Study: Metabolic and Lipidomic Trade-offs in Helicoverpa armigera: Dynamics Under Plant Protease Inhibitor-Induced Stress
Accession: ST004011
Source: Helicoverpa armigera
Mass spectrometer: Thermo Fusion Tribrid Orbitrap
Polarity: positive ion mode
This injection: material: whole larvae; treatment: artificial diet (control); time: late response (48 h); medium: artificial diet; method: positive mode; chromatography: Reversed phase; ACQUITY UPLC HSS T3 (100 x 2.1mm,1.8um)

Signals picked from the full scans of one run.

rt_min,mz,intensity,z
0.54,384.7693,2.4e5,2
0.54,541.1703,1.6e5,-
0.54,365.1028,1.3e5,-
0.56,254.1593,6.1e5,1
0.56,266.1578,5.6e5,-
0.56,485.3552,5.6e5,1
0.56,282.1124,3.3e5,2
0.56,315.1099,2.4e5,-
0.56,707.3314,2.3e5,1
0.56,635.3358,1.7e5,-
0.56,331.1047,1.7e5,-
0.56,280.1371,1.4e5,-
0.56,333.1632,1.3e5,-
0.56,593.2288,1.2e5,-
0.56,278.1213,1.1e5,-
0.56,302.1940,1.1e5,-
0.56,519.1884,1.0e5,-
0.56,290.1578,9.3e4,-
0.56,760.4309,8.9e4,-
0.56,610.2792,7.8e4,-
0.56,357.1743,7.5e4,-
0.56,610.3154,7.3e4,-
0.56,262.1266,7.3e4,-
0.56,723.4353,7.2e4,-
0.56,294.1428,6.4e4,-
0.56,585.3704,4.6e4,-
0.56,799.9800,3.8e4,2
0.59,440.2109,6.9e5,1
0.59,494.1835,5.2e5,1
0.59,680.2964,5.0e5,1
0.59,267.1432,4.2e5,1
0.59,268.1020,1.8e5,-
0.59,328.1367,1.3e5,-
0.59,276.1421,1.2e5,-
0.59,553.2580,1.2e5,-
0.59,399.2210,1.1e5,-
0.59,649.3514,1.1e5,-
0.59,446.2004,1.0e5,-
0.59,595.1898,9.9e4,-
0.59,325.1106,9.9e4,-
